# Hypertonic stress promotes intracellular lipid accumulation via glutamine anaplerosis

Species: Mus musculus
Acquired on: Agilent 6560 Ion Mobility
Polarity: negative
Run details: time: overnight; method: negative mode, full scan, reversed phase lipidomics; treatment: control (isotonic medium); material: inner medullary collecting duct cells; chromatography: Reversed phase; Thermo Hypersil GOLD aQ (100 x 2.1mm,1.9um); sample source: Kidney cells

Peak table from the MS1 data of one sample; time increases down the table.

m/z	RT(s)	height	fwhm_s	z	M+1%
243.004	1309	9.7e3	24	-	-
365.011	1310	1.5e4	54	-	-
245.001	1310	1.3e4	12	-	-
178.995	1310	7.9e3	7	-	-
250.994	1312	1.1e4	13	-	-
251.010	1312	9.3e3	13	-	-
271.017	1312	8.1e3	8	-	-
305.020	1314	1.3e4	14	-	-
270.998	1314	1.0e4	6	-	-
257.138	1314	9.7e3	225	-	-
313.238	1314	8.8e3	61	-	-
365.013	1316	1.3e4	11	-	-
260.999	1316	1.1e4	31	-	-
241.007	1317	1.4e4	87	-	-
244.997	1317	1.3e4	9	-	-
337.006	1319	1.4e4	8	-	-
214.996	1319	9.9e3	49	-	-
251.002	1321	1.1e4	21	-	-
264.991	1322	1.3e4	7	-	-
230.997	1322	1.2e4	12	-	-
265.009	1322	8.7e3	7	-	-
311.169	1325	1.5e4	447	-	-
317.000	1325	1.4e4	9	-	-
367.009	1326	1.7e4	342	-	-
218.988	1327	1.3e4	44	-	-
219.003	1327	1.2e4	47	-	-
230.988	1327	1.1e4	7	-	-
257.175	1327	8.3e3	143	-	-
292.999	1328	1.1e4	41	-	-
231.004	1328	1.0e4	4	-	-
299.185	1328	8.0e3	24	-	-
311.001	1329	1.1e4	8	-	-
202.995	1329	7.6e3	20	-	-
327.001	1330	1.4e4	69	-	-
264.995	1330	1.3e4	5	-	-
254.992	1331	1.5e4	18	-	-
216.992	1331	1.3e4	436	-	-
267.005	1333	1.1e4	10	-	-
244.995	1334	1.4e4	12	-	-
409.008	1334	1.3e4	45	-	-
212.998	1334	1.2e4	130	-	-
262.993	1334	1.2e4	6	-	-
206.988	1334	9.1e3	50	-	-
154.993	1334	8.5e3	43	-	-
178.995	1334	8.1e3	58	-	-
401.009	1335	1.9e4	46	-	-
304.997	1335	1.4e4	16	-	-
271.000	1335	1.2e4	29	-	-
311.004	1335	1.1e4	37	-	-
421.188	1336	1.9e4	409	-	-
253.009	1336	8.2e3	35	-	-
565.026	1337	1.6e4	449	-	-
441.011	1337	1.5e4	47	-	-
296.996	1337	1.2e4	9	-	-
265.009	1337	9.3e3	33	-	-
337.027	1338	1.2e4	33	-	-
233.004	1339	9.7e3	65	-	-
309.000	1340	2.3e4	446	-	-
409.012	1340	1.1e4	8	-	-
385.011	1341	1.6e4	449	-	-
187.097	1342	7.7e3	14	-	-
289.007	1343	1.7e4	241	-	-
242.990	1343	1.6e4	57	-	-
273.009	1343	1.4e4	41	-	-
347.007	1343	1.3e4	56	-	-
255.004	1343	1.1e4	11	-	-
232.985	1343	9.4e3	60	-	-
336.999	1344	1.5e4	33	-	-
489.270	1344	8.0e3	71	-	-
244.996	1345	1.3e4	31	-	-
303.001	1345	1.2e4	13	-	-
997.062	1346	9.6e3	33	-	-
294.997	1347	1.2e4	10	-	-
215.128	1347	8.4e3	174	-	-
337.007	1348	1.4e4	11	-	-
155.071	1348	1.1e4	318	-	-
1194.922	1349	7.7e3	29	-	-
377.008	1350	1.3e4	51	-	-
250.994	1350	1.0e4	7	-	-
251.010	1350	9.1e3	7	-	-
317.006	1351	1.2e4	13	-	-
297.001	1351	1.2e4	35	-	-
305.020	1351	1.2e4	16	-	-
238.995	1351	7.6e3	29	-	-
343.006	1352	1.1e4	21	-	-
1161.076	1352	7.8e3	76	-	-
243.123	1353	9.7e3	136	-	-
261.000	1353	8.4e3	7	-	-
264.991	1354	1.4e4	42	-	-
243.004	1354	8.3e3	17	-	-
205.006	1354	8.0e3	20	-	-
231.004	1355	1.1e4	20	-	-
267.000	1356	1.1e4	28	-	-
207.005	1356	9.1e3	66	-	-
223.001	1356	8.2e3	7	-	-
284.998	1358	1.1e4	24	-	-
615.033	1358	1.1e4	8	-	-
253.008	1358	8.5e3	11	-	-
331.005	1359	1.2e4	21	-	-
187.097	1360	7.7e3	32	-	-
804.573	1361	1.2e4	33	-	-
832.605	1361	8.5e3	6	-	-
357.189	1363	7.9e3	68	-	-
201.113	1364	1.2e4	289	-	-
254.994	1364	9.5e3	6	-	-
345.155	1366	8.2e3	30	-	-
870.621	1368	1.2e4	16	1	61
774.547	1368	8.8e3	22	-	-
872.636	1369	1.9e4	14	1	51
842.590	1369	1.8e4	19	1	59
317.160	1369	1.0e4	260	-	-
250.995	1369	7.6e3	10	-	-
786.528	1370	2.3e4	18	1	46
814.559	1370	1.6e4	16	1	48
215.092	1370	1.5e4	31	-	-
315.144	1370	8.1e3	33	-	-
802.559	1372	1.6e4	25	1	51
100.933	1372	9.5e3	33	-	-
245.102	1372	8.4e3	27	-	-
304.997	1372	8.0e3	9	-	-
159.976	1375	9.1e3	23	-	-
667.512	1376	1.1e4	23	-	-
231.087	1377	2.2e4	23	-	-
145.050	1379	1.3e4	26	-	-
776.545	1385	8.6e3	16	1	44
613.515	1387	8.0e3	10	1	38
146.965	1388	1.0e4	29	-	-
304.913	1402	9.5e3	20	-	-
136.983	1407	1.3e4	30	-	-
184.950	1408	1.1e4	23	-	-
210.949	1411	9.2e3	26	-	-
206.972	1414	1.6e4	106	1	9
180.988	1642	1.2e4	33	1	9
244.989	1643	9.3e3	13	-	-
276.993	1651	9.9e3	22	-	-
245.001	1655	7.9e3	15	-	-
276.995	1660	1.1e4	37	-	-
204.990	1669	1.2e4	98	-	-
421.186	1672	2.3e4	8	1	28
244.997	1673	8.5e3	20	-	-
201.113	1674	1.1e4	10	1	14
231.003	1681	8.1e3	35	-	-
257.002	1687	8.2e3	81	-	-
262.993	1689	1.0e4	24	-	-
264.994	1695	8.1e3	20	-	-
276.990	1696	7.7e3	7	-	-
236.996	1697	1.1e4	100	-	-
244.999	1698	7.6e3	27	-	-
387.019	1699	1.1e4	52	-	-
254.987	1699	9.9e3	30	-	-
301.001	1707	9.6e3	104	-	-
215.128	1708	1.3e4	9	-	-
262.996	1710	1.0e4	22	-	-
242.989	1711	1.4e4	107	-	-
333.011	1714	8.5e3	13	1	23
326.996	1716	9.7e3	50	-	-
321.007	1716	9.3e3	91	-	-
266.987	1721	9.1e3	45	-	-
284.999	1726	9.0e3	119	-	-
337.002	1728	8.7e3	9	-	-
345.004	1728	8.2e3	37	-	-
417.013	1728	8.0e3	45	-	-
254.987	1730	9.2e3	59	-	-
286.997	1730	1.1e4	69	-	-
463.019	1730	7.6e3	43	-	-
298.999	1731	8.8e3	54	-	-
280.997	1732	9.9e3	76	-	-
483.018	1732	8.8e3	6	-	-
403.012	1734	9.6e3	48	-	-
262.994	1734	8.4e3	9	-	-
408.999	1736	9.1e3	12	-	-
445.017	1736	7.8e3	51	-	-
451.018	1738	9.4e3	26	-	-
387.012	1738	9.3e3	23	-	-
272.996	1738	7.8e3	63	-	-
361.008	1738	7.8e3	40	-	-
381.010	1740	8.4e3	68	1	20
229.144	1741	1.8e4	8	1	19
483.011	1741	9.9e3	8	-	-
409.004	1744	9.6e3	68	-	-
298.999	1744	8.9e3	28	-	-
262.994	1746	8.6e3	14	-	-
427.014	1746	8.3e3	27	-	-
387.009	1747	8.4e3	17	-	-
411.012	1747	7.9e3	46	-	-
305.002	1748	9.9e3	24	-	-
335.003	1748	8.7e3	66	-	-
395.009	1750	9.8e3	33	-	-
283.001	1750	8.1e3	39	-	-
336.999	1757	9.7e3	31	-	-
387.013	1758	9.3e3	12	-	-
443.015	1758	8.5e3	79	-	-
363.007	1759	9.9e3	55	-	-
304.996	1759	8.5e3	21	-	-
359.004	1761	8.6e3	11	-	-
313.002	1766	8.4e3	42	-	-
363.004	1767	1.0e4	28	-	-
533.023	1767	9.6e3	44	-	-
331.001	1769	9.9e3	68	-	-
305.000	1769	9.4e3	10	-	-
543.028	1769	7.9e3	50	-	-
431.013	1770	1.0e4	67	-	-
298.991	1770	8.2e3	5	-	-
347.001	1771	8.7e3	5	-	-
296.999	1773	9.3e3	99	-	-
243.160	1774	1.9e4	11	-	-
583.028	1775	1.1e4	43	1	22
298.997	1776	8.1e3	14	-	-
264.991	1777	8.6e3	8	-	-
283.000	1778	8.0e3	10	-	-
363.001	1781	8.2e3	8	-	-
207.139	1781	8.1e3	9	-	-
325.001	1788	7.8e3	10	-	-
387.009	1789	9.3e3	27	-	-
276.994	1793	9.2e3	90	-	-
